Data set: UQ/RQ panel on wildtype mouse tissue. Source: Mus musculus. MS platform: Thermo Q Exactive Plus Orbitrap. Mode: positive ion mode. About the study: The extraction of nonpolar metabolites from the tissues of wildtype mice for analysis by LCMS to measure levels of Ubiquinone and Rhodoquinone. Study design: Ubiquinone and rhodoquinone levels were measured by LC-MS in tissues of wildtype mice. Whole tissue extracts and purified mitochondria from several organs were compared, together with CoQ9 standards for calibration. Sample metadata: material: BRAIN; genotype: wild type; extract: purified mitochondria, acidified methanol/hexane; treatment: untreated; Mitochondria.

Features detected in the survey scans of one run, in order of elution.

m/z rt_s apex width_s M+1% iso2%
831.559 10 8.8e4 2 - -
818.592 10 8.3e4 6 - -
883.525 10 4.3e4 1 - -
884.739 10 4.3e4 1 - -
910.545 10 1.2e5 8 - -
834.264 10 8.5e4 3 - -
886.546 10 8.3e4 4 - -
876.558 10 1.4e5 3 - -
833.242 10 4.2e4 14 - -
749.520 10 9.6e4 7 - -
878.548 10 5.4e4 4 - -
847.482 10 4.7e4 6 - -
830.502 10 1.2e5 1 - -
862.626 10 5.2e4 2 - -
882.519 10 8.0e4 1 - -
703.555 10 4.8e4 4 - -
872.548 10 4.3e4 3 - -
854.575 11 1.0e5 3 - -
957.523 11 4.3e4 3 - -
801.684 11 4.7e4 5 - -
817.706 11 8.3e4 2 - -
870.480 11 4.1e4 4 - -
774.554 11 1.2e5 1 - -
813.549 11 7.2e4 1 - -
860.489 11 6.1e4 2 - -
866.461 11 4.1e4 1 - -
839.556 11 1.1e5 1 - -
844.509 11 5.2e4 2 - -
928.582 12 4.8e4 3 - -
854.569 12 9.3e4 7 - -
729.586 12 8.0e4 1 - -
886.535 12 7.1e4 1 - -
893.490 12 5.0e4 2 - -
910.540 12 1.1e5 3 - -
824.477 12 4.8e4 1 - -
774.552 12 1.4e5 3 - -
800.539 12 8.5e4 7 - -
881.518 12 6.2e4 1 - -
846.486 12 6.0e4 2 - -
761.876 12 5.8e4 2 - -
943.488 12 4.0e4 2 - -
620.435 12 4.0e4 19 - -
822.475 13 6.6e4 2 - -
831.557 13 8.1e4 3 - -
775.540 13 7.4e4 2 - -
846.466 13 7.5e4 1 - -
891.471 13 5.5e4 2 - -
866.475 13 5.3e4 2 - -
703.559 13 5.1e4 1 - -
903.573 13 6.2e4 10 - -
834.264 13 7.7e4 2 - -
828.530 13 7.2e4 12 54 -
765.527 13 6.2e4 17 - -
824.614 13 5.2e4 9 - -
844.519 14 5.3e4 1 - -
878.529 14 4.5e4 1 - -
820.584 14 9.0e4 1 - -
817.707 14 8.6e4 13 - -
813.567 14 8.5e4 2 - -
882.507 14 6.6e4 2 - -
749.542 14 9.3e4 2 - -
872.549 14 5.7e4 4 - -
928.585 14 5.3e4 1 - -
686.194 14 4.9e4 1 - -
846.480 14 6.0e4 2 - -
821.585 14 4.4e4 1 - -
693.528 14 4.2e4 1 - -
876.560 14 1.5e5 12 - -
892.485 14 7.9e4 4 67 -
755.573 15 7.5e4 1 - -
883.523 15 4.8e4 1 - -
853.509 15 5.7e4 6 - -
705.557 15 4.2e4 16 - -
817.549 15 4.0e4 4 - -
792.858 15 6.0e4 4 - -
760.875 15 1.1e5 1 51 -
830.501 15 1.0e5 2 - -
877.546 15 7.5e4 8 - -
875.494 15 4.3e4 7 - -
846.490 15 5.4e4 1 - -
878.547 16 5.4e4 6 - -
890.442 16 6.9e4 1 - -
847.484 16 4.6e4 4 - -
891.460 16 4.1e4 1 - -
866.482 16 4.7e4 3 - -
749.540 16 8.7e4 3 - -
831.580 16 8.2e4 2 - -
822.478 16 7.1e4 7 - -
818.581 16 9.4e4 12 57 -
834.264 16 7.8e4 2 - -
846.477 16 6.4e4 2 - -
872.557 17 4.1e4 2 - -
775.558 17 8.5e4 1 - -
738.564 17 6.3e4 11 - -
890.463 17 6.2e4 14 - -
850.537 17 5.8e4 2 - -
792.857 17 5.2e4 2 - -
823.475 17 4.4e4 2 - -
862.625 17 5.5e4 5 - -
928.594 18 5.4e4 4 - -
891.463 18 4.3e4 4 - -
844.525 18 6.0e4 3 - -
749.521 18 8.9e4 1 - -
760.874 18 1.1e5 4 - -
854.560 18 7.0e4 1 - -
882.515 18 8.0e4 6 - -
758.221 18 8.0e4 13 - -
805.562 18 7.8e4 16 - -
742.540 18 7.2e4 12 - -
839.534 18 1.5e5 14 - -
792.249 18 6.5e4 4 - -
813.560 18 9.4e4 1 - -
824.469 18 5.3e4 3 - -
819.589 18 4.7e4 1 - -
903.569 18 5.9e4 5 - -
623.501 18 5.0e4 6 - -
875.495 19 4.3e4 2 - -
854.571 19 8.4e4 2 - -
834.263 19 8.3e4 7 - -
817.550 19 4.2e4 3 - -
892.489 19 8.0e4 6 - -
877.538 19 6.1e4 5 - -
775.535 19 8.2e4 1 - -
874.497 19 7.3e4 21 - -
850.528 20 4.3e4 0 - -
830.501 20 9.9e4 1 - -
792.309 20 4.5e4 1 - -
903.589 20 6.8e4 1 - -
792.857 20 4.7e4 1 - -
847.488 20 4.1e4 0 - -
841.570 20 7.7e4 19 - -
764.502 20 5.0e4 1 - -
734.352 21 8.4e4 1 - -
819.585 21 5.2e4 2 - -
830.502 21 8.5e4 1 - -
820.589 21 8.5e4 3 35 -
882.517 21 5.7e4 6 - -
881.517 21 7.0e4 7 - -
774.538 21 1.2e5 2 - -
813.590 22 1.4e5 2 - -
792.858 22 5.3e4 1 - -
910.543 22 1.3e5 10 - -
738.577 22 6.5e4 1 - -
773.575 22 6.7e4 1 - -
878.555 22 5.3e4 1 - -
749.541 22 7.6e4 2 - -
764.511 22 7.2e4 3 - -
801.552 22 4.6e4 6 - -
893.483 22 4.8e4 4 - -
854.562 22 7.9e4 3 - -
862.627 23 5.4e4 1 - -
846.488 23 6.1e4 5 - -
774.533 23 1.4e5 1 - -
813.573 23 1.2e5 1 - -
831.580 23 7.6e4 1 - -
800.538 23 9.9e4 11 - -
880.521 23 7.2e4 4 - -
878.545 23 5.2e4 2 - -
735.846 23 5.4e4 1 - -
734.352 23 8.9e4 3 - -
792.249 23 5.9e4 1 - -
761.359 23 5.7e4 2 - -
928.594 23 4.9e4 6 - -
880.513 24 9.4e4 11 - -
774.550 24 1.4e5 1 - -
760.874 24 1.2e5 2 - -
877.537 24 6.0e4 1 - -
934.525 24 5.4e4 4 - -
755.571 24 8.2e4 10 - -
803.567 24 5.8e4 5 - -
831.553 24 8.0e4 1 - -
749.521 24 7.9e4 2 - -
822.475 24 6.2e4 4 - -
876.564 24 1.4e5 2 - -
908.529 24 5.7e4 3 - -
844.525 24 5.7e4 1 - -
875.493 24 4.9e4 3 - -
853.514 24 5.1e4 1 - -
606.550 24 4.5e4 11 - -
824.618 24 4.4e4 2 - -
829.539 24 4.2e4 2 - -
910.539 25 1.6e5 2 - -
903.576 25 7.2e4 4 - -
882.508 25 6.0e4 1 - -
855.567 25 4.9e4 5 - -
878.559 25 4.6e4 1 - -
876.554 25 1.3e5 1 - -
886.542 25 8.1e4 2 - -
892.496 25 7.1e4 1 - -
850.529 25 5.1e4 2 - -
934.524 25 4.9e4 1 - -
872.551 25 4.1e4 3 - -
775.537 25 8.4e4 2 - -
846.309 25 6.2e4 3 - -
878.545 25 4.4e4 1 - -
749.541 25 6.2e4 1 - -
685.250 25 9.7e4 1 - -
828.534 25 5.3e4 1 - -
841.573 25 7.3e4 4 - -
735.781 25 4.3e4 1 - -
666.244 25 1.3e5 3 36 -
903.574 25 5.7e4 3 - -
716.431 25 5.3e4 3 - -
689.209 26 1.3e5 3 - -
671.200 26 6.4e4 2 - -
600.505 26 5.1e4 3 59 -
760.873 26 1.2e5 1 - -
606.369 26 1.1e5 3 - -
672.911 26 6.9e4 3 - -
759.211 26 4.3e4 1 - -
650.898 26 6.6e4 3 - -
907.592 26 4.8e4 1 - -
685.258 26 1.3e5 1 - -
775.555 26 7.1e4 1 - -
694.422 27 8.2e4 3 - -
628.883 27 5.7e4 3 - -
723.185 27 1.3e5 2 30 -
769.183 27 9.2e4 4 - -
715.207 27 7.0e4 2 - -
650.395 27 9.6e4 4 - -
672.409 27 8.5e4 4 - -
819.593 27 6.4e4 2 - -
800.550 27 6.2e4 1 - -
709.199 27 1.2e5 3 - -
768.320 27 8.8e4 2 - -
735.846 27 7.8e4 1 - -
864.316 27 7.7e4 3 - -
628.378 27 7.3e4 4 - -
694.923 27 6.2e4 2 - -
606.871 27 5.5e4 3 - -
685.253 27 1.4e5 0 - -
704.273 27 6.4e4 3 - -
839.631 27 8.7e4 1 - -
858.563 27 7.1e4 0 - -
876.551 27 6.8e4 1 - -
769.251 28 5.2e4 2 - -
708.222 28 7.1e4 4 - -
740.158 28 7.8e4 2 - -
805.564 28 8.4e4 5 - -
834.267 28 1.1e5 1 - -
722.562 28 8.0e4 3 - -
700.530 28 5.9e4 7 - -
858.581 28 1.0e5 2 - -
952.771 29 9.1e4 2 - -
703.554 29 8.3e4 5 - -
821.593 29 8.1e4 3 - -
810.914 29 1.3e5 2 - -
755.570 29 1.2e5 6 - -
773.585 29 1.2e5 4 - -
824.614 29 9.2e4 3 - -
858.732 29 8.2e4 2 77 -
742.540 29 7.5e4 2 - -
950.759 29 6.1e4 1 - -
684.266 29 1.6e5 1 - -
685.239 29 1.6e5 2 - -
761.300 29 1.4e5 6 - -
729.577 29 1.3e5 5 - -
761.358 29 1.2e5 3 - -
884.745 29 8.9e4 3 - -
898.731 29 6.6e4 3 - -
872.716 29 6.2e4 2 - -
902.582 29 5.7e4 2 - -
705.557 29 5.2e4 3 - -
637.552 29 4.7e4 4 - -
818.586 29 1.3e5 3 70 -
831.566 29 1.1e5 4 - -
735.782 29 7.8e4 2 - -
803.577 29 6.6e4 1 - -
745.418 29 5.4e4 4 - -
749.540 29 1.0e5 4 - -
965.658 29 9.4e4 1 63 -
854.568 29 9.3e4 6 78 -
712.199 29 7.9e4 1 - -
648.381 29 6.4e4 1 - -
611.539 29 6.1e4 3 - -
620.438 29 4.6e4 9 - -
839.630 29 1.3e5 1 - -
801.679 29 8.9e4 2 - -
939.643 29 6.4e4 1 - -
634.452 29 6.1e4 3 - -
820.593 29 1.5e5 4 - -
600.231 29 1.2e5 1 42 -
608.384 29 1.0e5 1 - -
816.554 29 5.1e4 1 - -
619.336 29 4.2e4 1 - -
761.817 29 1.1e5 3 - -
977.659 29 1.1e5 1 - -
800.543 29 8.4e4 3 - -
768.782 29 7.7e4 1 - -
604.347 29 6.9e4 1 - -
630.544 29 6.6e4 1 - -
876.553 30 7.4e4 0 - -
803.564 30 6.4e4 1 - -
839.553 30 8.8e4 2 - -
617.221 30 8.7e4 1 39 -
693.179 30 1.1e5 1 38 -
605.192 30 6.0e4 1 - -
765.257 30 4.1e4 1 - -
619.167 30 8.3e4 2 - -
635.141 30 7.4e4 1 - -
677.205 30 6.2e4 1 - -
958.642 31 1.4e5 1 - -
899.339 31 9.3e4 1 - -
663.223 31 6.4e4 1 - -
768.320 31 5.6e4 1 - -
985.668 31 1.2e5 2 - -
843.280 31 1.1e5 1 - -
971.690 31 8.0e4 1 - -
953.910 31 1.0e5 1 - -
958.398 31 9.5e4 1 42 -
979.373 31 9.0e4 1 - -
936.407 31 8.3e4 1 - -
607.238 31 5.6e4 1 70 -
987.642 31 5.2e4 1 - -
759.269 31 1.2e5 1 - -
742.274 31 7.2e4 1 57 -
841.303 31 6.4e4 1 - -
636.332 31 9.3e4 2 48 -
817.712 31 8.3e4 1 - -
991.345 31 7.7e4 1 - -
618.233 31 6.7e4 1 61 -
625.207 31 4.2e4 1 - -
992.663 31 1.1e5 2 - -
988.642 31 6.0e4 1 - -
830.581 31 9.0e4 1 - -
959.646 31 5.8e4 1 - -
814.687 31 1.4e5 1 - -
830.558 32 9.8e4 1 - -
735.846 32 6.7e4 2 - -
775.577 32 5.5e4 2 - -
768.845 32 7.6e4 2 - -
734.352 32 1.1e5 2 - -
749.539 32 6.5e4 1 - -
955.678 32 5.9e4 1 - -
805.560 32 5.0e4 3 - -
764.502 32 4.9e4 1 - -
814.667 32 1.2e5 1 - -
880.515 32 5.5e4 1 - -
773.576 32 6.4e4 2 - -
722.560 32 4.5e4 1 - -
735.782 32 4.4e4 1 - -
623.502 32 4.1e4 6 - -
911.554 32 6.1e4 3 - -
902.570 32 1.1e5 3 - -
610.184 32 5.2e4 4 - -
600.505 32 4.5e4 3 - -
803.561 32 4.3e4 2 - -
907.586 33 4.5e4 1 - -
928.590 33 4.2e4 1 - -
868.476 33 5.1e4 3 - -
907.605 33 5.0e4 2 - -
832.242 33 4.8e4 7 - -
748.539 33 8.2e4 1 - -
764.520 33 6.5e4 1 - -
824.451 34 4.7e4 1 - -
931.520 34 5.1e4 5 - -
925.509 34 8.9e4 5 - -
850.479 34 7.8e4 1 63 -
912.575 34 4.2e4 3 - -
882.512 35 6.7e4 4 - -
866.446 35 6.6e4 3 - -
852.496 35 9.6e4 6 - -
926.513 35 5.9e4 2 - -
878.508 35 5.2e4 1 46 -
765.519 35 4.5e4 6 - -
890.440 35 9.3e4 4 - -
875.491 35 6.0e4 5 - -
824.474 35 5.3e4 3 - -
902.590 35 1.1e5 3 - -
820.537 35 6.1e4 2 - -
880.509 35 1.0e5 5 78 -
941.481 36 9.2e4 5 68 39
775.541 36 7.3e4 3 - -
908.523 36 6.2e4 5 - -
957.508 36 4.1e4 2 - -
860.503 36 1.4e5 4 - -
874.487 36 1.0e5 4 - -
848.572 36 4.4e4 3 - -
862.526 36 6.0e4 2 - -
891.450 36 5.6e4 3 - -
926.530 36 5.0e4 1 - -
911.554 36 9.5e4 7 - -
853.497 36 6.1e4 5 - -
866.468 36 5.7e4 2 - -
907.501 36 5.6e4 3 - -
892.476 36 6.6e4 4 - -
813.549 36 1.2e5 2 - -
903.591 36 6.7e4 5 - -
830.501 36 1.0e5 5 - -
844.537 36 7.1e4 3 - -
878.531 36 4.8e4 1 - -
600.508 36 4.8e4 7 - -
822.497 36 4.6e4 2 - -
877.564 37 9.3e4 2 - -
862.517 37 5.7e4 1 - -
851.507 37 4.3e4 1 - -
816.544 37 1.0e5 6 37 -
828.527 37 6.3e4 4 - -
854.541 37 4.6e4 2 - -
818.558 37 6.0e4 1 - -
